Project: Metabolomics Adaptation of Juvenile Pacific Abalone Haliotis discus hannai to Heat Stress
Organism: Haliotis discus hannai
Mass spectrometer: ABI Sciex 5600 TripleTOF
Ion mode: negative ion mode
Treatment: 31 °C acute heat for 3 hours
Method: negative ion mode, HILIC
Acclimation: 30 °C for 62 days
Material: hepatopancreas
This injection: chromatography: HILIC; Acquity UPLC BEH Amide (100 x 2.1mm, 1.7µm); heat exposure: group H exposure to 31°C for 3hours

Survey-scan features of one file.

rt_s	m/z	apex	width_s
220	270.989	2.4e3	5
220	150.001	2.3e3	27
220	645.340	1.4e4	2
220	556.282	1.1e4	4
220	155.017	3.7e3	4
220	111.024	3.4e3	5
220	1026.430	2.1e3	3
220	990.456	1.9e3	4
220	418.210	1.6e3	4
220	413.162	1.5e3	13
221	701.329	4.9e3	3
221	389.095	3.0e3	5
222	426.175	1.4e4	3
222	496.102	7.9e3	3
222	794.361	7.5e3	3
222	462.191	5.0e3	3
222	111.952	4.8e3	3
222	334.167	4.2e3	15
222	310.042	4.1e3	3
222	106.985	3.7e3	3
222	420.140	3.5e3	3
222	486.202	2.8e3	4
222	132.874	2.7e3	9
222	538.317	2.6e3	3
222	503.213	2.4e3	3
222	579.372	2.1e3	3
222	221.006	2.0e3	22
222	728.417	2.0e3	3
222	608.402	2.0e3	3
222	593.389	1.9e3	3
222	343.241	1.8e3	4
222	428.177	1.8e3	5
222	234.053	1.7e3	4
222	576.347	1.7e3	17
222	748.501	1.6e3	3
222	522.323	1.6e4	3
222	181.014	1.1e4	3
222	305.100	9.0e3	3
222	162.064	6.6e3	3
222	347.047	5.9e3	3
222	431.195	4.1e3	3
222	101.065	3.7e3	8
222	414.177	3.5e3	3
222	356.039	3.3e3	3
222	489.199	2.9e3	3
222	451.350	2.8e3	4
222	706.479	2.7e3	3
222	409.231	2.4e3	3
222	423.247	2.4e3	3
222	340.055	2.3e3	3
222	592.408	2.3e3	3
222	134.871	2.2e3	16
222	343.057	2.2e3	3
222	444.225	2.1e3	3
222	536.304	2.0e3	3
222	316.205	1.9e3	6
222	563.241	1.7e3	3
222	455.244	1.6e3	3
222	220.039	1.6e3	3
222	373.145	1.5e3	3
223	237.028	5.2e3	4
223	597.334	3.9e3	2
223	699.313	2.5e3	3
223	510.309	1.9e3	5
224	315.135	3.3e3	4
224	595.319	2.4e3	4
224	415.179	2.0e3	4
224	433.270	1.5e3	7
225	496.292	4.2e3	3
225	219.150	3.3e3	4
225	488.334	3.3e3	37
225	575.341	3.0e3	21
225	405.247	2.4e3	21
226	456.229	3.9e3	3
227	427.171	5.0e3	6
227	160.069	4.9e3	3
227	645.338	3.0e3	3
227	625.366	2.9e3	4
227	593.303	2.2e3	3
227	194.055	8.3e3	4
227	398.215	1.8e3	4
227	777.317	1.8e3	5
227	295.076	1.6e3	4
228	454.190	1.2e4	6
228	607.354	8.3e3	3
228	634.375	6.9e3	3
228	561.342	6.1e3	3
228	701.325	3.6e3	3
228	261.040	3.6e3	4
228	609.352	2.6e3	3
228	60.020	2.3e3	101
228	429.167	1.9e3	6
228	293.190	1.8e3	51
228	611.352	1.8e3	3
228	221.166	1.7e3	4
229	330.182	4.0e3	6
229	250.157	2.2e3	50
229	515.182	1.9e3	6
229	516.356	1.8e3	23
230	174.025	9.7e3	3
230	287.071	6.0e3	3
230	99.013	3.4e3	3
230	312.083	1.6e3	4
230	293.028	1.5e3	3
230	243.075	2.2e3	3
231	585.335	5.5e3	3
231	238.051	3.0e3	5
231	810.396	1.9e3	3
231	265.063	1.9e3	4
232	235.051	4.6e3	4
232	353.130	3.1e3	4
232	380.151	2.6e3	3
232	342.184	1.0e4	3
233	175.001	4.6e3	30
233	593.303	4.2e3	4
233	151.068	3.8e3	4
233	101.065	2.0e3	10
234	126.910	1.7e3	42
235	167.021	1.3e4	3
235	124.013	6.4e3	3
235	495.218	2.2e3	4
235	486.281	4.4e3	4
235	259.144	2.1e3	4
235	719.315	1.8e3	3
236	634.419	2.3e3	4
236	472.302	1.5e3	3
236	619.277	1.5e3	4
237	577.258	6.3e3	3
237	622.254	3.0e3	4
237	335.081	3.0e3	3
237	387.208	1.5e3	4
237	742.321	1.4e3	3
238	515.354	8.6e3	32
238	401.260	4.9e3	4
238	231.029	3.2e3	4
238	484.202	2.4e3	4
238	225.172	5.8e3	32
238	432.268	5.8e3	22
238	330.148	5.5e3	3
238	430.170	5.1e3	20
238	322.077	4.3e3	4
238	246.088	2.4e3	4
238	385.180	2.1e3	4
238	306.099	2.1e3	4
238	103.060	1.9e3	4
238	591.354	1.9e3	4
239	462.269	9.3e3	3
239	518.180	4.2e3	15
239	116.056	2.7e3	4
239	500.298	1.6e3	3
239	245.126	1.5e3	7
239	470.187	1.5e3	4
241	274.107	3.9e3	3
241	662.268	1.8e3	4
241	446.200	1.1e4	5
241	397.220	6.3e3	3
241	375.011	1.8e3	30
241	354.132	1.6e3	4
242	236.091	3.6e3	4
242	454.190	2.8e3	4
242	368.149	2.5e3	4
243	261.042	6.5e3	4
243	259.026	1.7e3	14
244	711.331	4.0e3	3
245	351.196	1.3e4	4
245	288.092	9.5e3	4
245	395.205	9.3e3	3
245	187.118	7.6e3	4
245	449.182	7.2e3	4
245	310.130	4.2e3	4
245	272.112	4.0e3	4
245	140.016	3.3e3	4
245	101.029	3.2e3	4
245	212.101	2.4e3	4
245	142.057	2.1e3	3
245	210.054	2.0e3	3
245	246.079	2.0e3	3
245	359.167	1.7e3	3
245	300.023	1.7e3	9
245	302.022	1.7e3	8
245	448.185	1.6e3	3
245	96.024	1.5e3	3
245	292.145	1.4e3	4
246	284.098	6.6e3	6
246	280.117	5.6e3	4
246	503.201	4.7e3	3
246	422.234	3.5e3	3
246	344.083	2.8e3	7
246	408.219	2.4e3	4
246	152.009	1.6e3	21
246	565.206	1.2e4	3
246	150.049	9.6e3	3
246	364.105	5.0e3	4
246	601.183	3.8e3	3
246	587.188	3.4e3	3
246	440.095	3.3e3	4
246	318.077	1.9e3	3
246	304.081	1.6e3	5
246	207.150	1.5e3	5
246	663.178	1.5e3	3
